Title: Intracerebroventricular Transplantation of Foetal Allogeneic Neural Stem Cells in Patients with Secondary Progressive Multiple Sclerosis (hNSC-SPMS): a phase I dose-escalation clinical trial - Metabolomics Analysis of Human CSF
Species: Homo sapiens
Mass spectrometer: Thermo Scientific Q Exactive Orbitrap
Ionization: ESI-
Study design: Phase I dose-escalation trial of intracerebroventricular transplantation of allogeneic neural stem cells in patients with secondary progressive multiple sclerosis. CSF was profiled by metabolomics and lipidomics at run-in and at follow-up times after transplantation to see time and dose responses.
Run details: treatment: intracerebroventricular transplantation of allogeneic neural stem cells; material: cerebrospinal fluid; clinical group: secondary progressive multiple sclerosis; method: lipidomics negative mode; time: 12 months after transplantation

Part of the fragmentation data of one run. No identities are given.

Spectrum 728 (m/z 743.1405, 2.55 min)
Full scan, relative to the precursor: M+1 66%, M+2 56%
≤ 10 %	65.0653, 226.7903
10–40 %	293.0182, 563.0392, 565.0143, 653.0891, 681.9288, 727.2021
> 40 %	89.0414, 490.9999

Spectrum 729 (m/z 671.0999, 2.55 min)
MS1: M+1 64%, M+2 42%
≤ 10 %	56.9476, 85.0434, 143.9721, 150.8827, 595.1465
> 40 %	490.9998

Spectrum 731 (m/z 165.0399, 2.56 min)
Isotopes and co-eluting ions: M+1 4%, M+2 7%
≤ 10 %	74.9893, 91.0207, 92.9999, 150.0081
10–40 %	165.0399
> 40 %	149.0085

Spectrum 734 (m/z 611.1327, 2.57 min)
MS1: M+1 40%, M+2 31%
10–40 %	56.8964, 76.0213, 303.2849, 430.1136, 449.0474, 505.1526, 582.2684
> 40 %	340.9836, 431.0312, 521.0842

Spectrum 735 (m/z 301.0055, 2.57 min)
10–40 %	184.0006, 227.1065, 266.9649, 268.9427
> 40 %	210.9554, 282.9951, 284.9983, 301.0060

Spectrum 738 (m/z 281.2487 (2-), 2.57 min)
≤ 10 %	62.6070, 65.0009, 69.9316, 97.5887, 103.3707, 103.5237, 164.8974, 184.0581, 258.7707
> 40 %	281.2488

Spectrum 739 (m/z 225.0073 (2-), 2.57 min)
10–40 %	76.9861, 208.9748, 208.9943
> 40 %	74.9894, 92.9998, 149.0091, 151.0053, 243.0356

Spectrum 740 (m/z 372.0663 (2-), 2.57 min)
≤ 10 %	50.5850, 52.2491, 67.4197, 90.0405, 97.4217, 118.3574, 200.2672, 201.9924, 202.1809, 249.2220
10–40 %	90.0454, 223.0286, 224.0297, 282.0176, 372.0666
> 40 %	89.0414

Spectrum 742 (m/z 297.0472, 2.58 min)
≤ 10 %	55.0042, 69.8829, 74.9894, 81.0055, 81.9491, 93.0001, 104.8693, 117.0675, 223.0286, 282.9962
10–40 %	281.0157
> 40 %	149.0085, 264.9847, 297.0474

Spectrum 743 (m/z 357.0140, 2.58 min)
10–40 %	149.0095, 153.1993, 266.9627, 299.0269, 300.3347, 332.0204, 332.2260
> 40 %	297.0478, 357.0144

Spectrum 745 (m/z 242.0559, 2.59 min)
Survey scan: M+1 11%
≤ 10 %	74.9893, 91.0206, 92.0201, 93.0001, 93.0178, 225.0254
10–40 %	224.0283
> 40 %	226.0260

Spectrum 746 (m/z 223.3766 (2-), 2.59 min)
≤ 10 %	207.9983
10–40 %	206.9977, 241.0387
> 40 %	74.9893, 92.9999, 149.0086

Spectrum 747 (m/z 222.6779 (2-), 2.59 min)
10–40 %	92.9998, 241.0399
> 40 %	74.9893, 149.0086, 206.9968

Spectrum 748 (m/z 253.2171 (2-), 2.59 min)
≤ 10 %	50.1844, 51.8923, 52.0729, 59.8399, 61.8547, 62.1011, 66.2298, 69.7091, 74.2948, 92.1157, 139.7814, 149.3039, 150.4712, 156.6797, 156.8844, 232.3455
> 40 %	253.2170

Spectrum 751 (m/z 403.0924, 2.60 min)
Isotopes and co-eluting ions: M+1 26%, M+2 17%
≤ 10 %	297.0107, 334.4082
10–40 %	89.0414, 264.9847, 281.0167, 282.9969, 299.0267, 387.0612
> 40 %	313.0424

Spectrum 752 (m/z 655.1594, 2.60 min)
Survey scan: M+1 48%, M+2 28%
10–40 %	149.0086, 198.8967, 203.1301, 223.0280, 225.1384, 573.2796
> 40 %	91.0206, 165.0399

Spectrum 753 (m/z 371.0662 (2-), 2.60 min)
≤ 10 %	56.5787, 56.6705, 68.7991, 99.8416, 103.5904, 109.9756, 118.3664, 264.9851, 282.9942, 296.9837, 312.4720, 355.0358, 375.0221
10–40 %	149.0088, 281.0157, 339.0019, 371.0679
> 40 %	89.0414, 223.0279

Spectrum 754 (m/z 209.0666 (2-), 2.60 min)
≤ 10 %	52.9200, 55.1555, 56.1351, 59.0126, 60.4066, 73.1654, 74.9894, 79.8312, 112.9520, 145.9364, 167.0193, 168.7294
> 40 %	149.0085

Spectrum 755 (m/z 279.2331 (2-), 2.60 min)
≤ 10 %	52.1658, 52.7701, 62.2965, 80.1389, 106.0595, 107.0473, 122.4941, 126.4700, 127.3175, 162.2315, 171.2957, 189.8567
> 40 %	279.2330

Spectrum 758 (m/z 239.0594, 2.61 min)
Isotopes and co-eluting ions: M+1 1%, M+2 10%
≤ 10 %	74.9893, 93.0000, 149.0084
10–40 %	91.0207
> 40 %	223.0280

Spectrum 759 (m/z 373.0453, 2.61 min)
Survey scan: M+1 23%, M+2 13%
≤ 10 %	74.9891, 149.0087, 212.0248, 223.0281, 225.0062, 225.0266, 266.9641, 284.9737, 301.0057, 358.9941
10–40 %	89.0414, 91.0206, 357.0139
> 40 %	282.9952, 373.0455

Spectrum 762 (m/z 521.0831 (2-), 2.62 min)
≤ 10 %	50.2123, 56.3906, 59.8794, 60.3675, 64.1564, 80.3418, 80.7027, 91.2948, 93.5871, 114.9159, 124.6449, 186.8641, 208.9758, 266.9637, 342.9646, 355.0342, 357.0155, 373.0438, 389.0752, 398.9720, 415.0017, 486.2933, 505.0471
10–40 %	281.0157, 282.9949, 299.0270, 339.0035, 340.9833, 431.0325, 445.0848, 461.1174, 521.0837
> 40 %	59.0124, 89.0414, 371.0661

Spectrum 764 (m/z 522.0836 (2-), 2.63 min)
≤ 10 %	54.7208, 57.3688, 62.4608, 70.5169, 76.5227, 78.9577, 81.5712, 87.4713, 90.0406, 103.9380, 118.2134, 140.4771, 275.1433, 281.0163, 282.0166, 340.0033, 399.9692
10–40 %	282.9955, 283.9939, 299.0268, 300.0260, 340.9830, 341.9817, 371.0646, 432.0343, 446.0872, 462.1185, 522.0845
> 40 %	59.0124, 89.0414, 372.0663

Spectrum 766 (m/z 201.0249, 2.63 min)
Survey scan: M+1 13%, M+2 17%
≤ 10 %	157.0354, 159.0139
10–40 %	201.0250
> 40 %	59.0124

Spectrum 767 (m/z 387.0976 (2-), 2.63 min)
≤ 10 %	50.2373, 53.7179, 72.3308, 74.9895, 91.0209, 92.1582, 93.0000, 119.9138, 154.8314, 170.3409, 281.0166, 297.0132
10–40 %	89.0415, 264.9850, 299.0276
> 40 %	149.0085, 165.0400, 297.0466

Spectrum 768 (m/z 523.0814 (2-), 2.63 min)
≤ 10 %	53.9528, 57.4824, 64.3574, 73.2355, 76.2963, 91.0388, 104.2100, 162.8545, 198.7858, 281.0181, 330.1626, 367.5101, 492.4319
10–40 %	284.9950, 299.0275, 300.0269, 340.9859, 342.9668, 371.0638, 372.0661, 447.0837, 451.0266, 463.1154, 523.0813
> 40 %	59.0124, 89.0414, 373.0643, 433.0146

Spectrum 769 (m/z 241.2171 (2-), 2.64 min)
≤ 10 %	74.9893, 91.0207, 92.9999, 93.0175, 149.0087, 223.0280, 224.0287, 226.0254, 241.2173, 243.0357
> 40 %	225.0251

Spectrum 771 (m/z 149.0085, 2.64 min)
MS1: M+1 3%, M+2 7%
≤ 10 %	59.9659, 74.9893, 92.9999
> 40 %	149.0085

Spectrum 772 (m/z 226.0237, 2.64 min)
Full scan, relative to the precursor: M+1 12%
≤ 10 %	74.9895, 75.9889, 81.9401, 92.9997, 93.9995, 94.9968, 131.0388, 150.0086, 151.0042, 152.0043, 185.1329, 187.8069, 209.9753, 209.9936
> 40 %	226.0260

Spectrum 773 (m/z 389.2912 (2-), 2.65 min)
≤ 10 %	74.9897, 89.0417, 90.6666, 92.9999, 149.0086, 165.0396, 167.0368, 222.2764, 266.9632, 268.9424, 281.0161, 283.9964, 284.9744, 300.0268, 301.0052, 315.7993, 317.0377, 373.0469, 414.3972
10–40 %	59.0124, 208.9760
> 40 %	282.9954, 299.0266

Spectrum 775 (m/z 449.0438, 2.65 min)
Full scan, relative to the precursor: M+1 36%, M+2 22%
≤ 10 %	165.1979, 223.0287, 282.9947, 299.0298, 355.6659, 360.9742, 416.9817, 433.0098
10–40 %	89.0415, 225.0070, 227.0052, 340.9824, 377.0038
> 40 %	268.9432, 342.9619, 358.9919, 449.0430

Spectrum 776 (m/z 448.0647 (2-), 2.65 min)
10–40 %	55.2117, 58.6735, 58.8368, 70.3378, 89.0416, 92.1587, 137.5197, 166.6457, 223.0267, 249.8353, 278.2361, 339.0703, 357.0149
> 40 %	225.0070, 226.0074, 358.0157

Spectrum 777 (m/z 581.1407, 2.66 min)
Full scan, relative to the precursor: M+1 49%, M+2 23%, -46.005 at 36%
10–40 %	54.9956, 74.9687, 113.9100, 346.8789
> 40 %	89.0414, 91.0208, 223.0283, 491.0010, 520.1806

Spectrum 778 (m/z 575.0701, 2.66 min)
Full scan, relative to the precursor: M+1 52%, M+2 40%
10–40 %	53.9277, 86.0502, 151.9124, 216.1437, 342.9627, 499.1346
> 40 %	449.0453

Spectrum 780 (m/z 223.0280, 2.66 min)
≤ 10 %	74.9893, 93.0000, 149.0084, 206.9962
> 40 %	223.0280

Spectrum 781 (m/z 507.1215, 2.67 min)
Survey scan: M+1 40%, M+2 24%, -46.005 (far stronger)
≤ 10 %	59.0124, 59.9996, 99.9194, 223.0284, 273.1952, 282.9959, 299.0268, 355.0353, 375.0261, 416.9809, 432.0961
10–40 %	225.0075, 281.0161, 339.0041, 445.0861, 461.1159
> 40 %	89.0414, 371.0660

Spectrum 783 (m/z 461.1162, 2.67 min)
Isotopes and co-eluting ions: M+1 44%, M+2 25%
≤ 10 %	180.8088, 223.0288, 264.9847, 282.9955, 299.0240, 355.0357, 357.0144, 375.0268, 407.7118, 461.1163
10–40 %	281.0159, 339.0038, 445.0846
> 40 %	89.0414, 371.0662

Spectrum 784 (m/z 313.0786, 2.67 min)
≤ 10 %	59.9659, 297.0465
10–40 %	74.9893, 92.9999
> 40 %	91.0207

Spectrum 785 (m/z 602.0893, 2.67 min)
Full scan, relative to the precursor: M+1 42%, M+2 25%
≤ 10 %	420.9585, 516.8065
10–40 %	421.9606
> 40 %	61.9869

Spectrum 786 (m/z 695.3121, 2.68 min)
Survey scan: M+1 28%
10–40 %	61.9873, 225.1736, 322.1973, 695.3112
> 40 %	59.0125
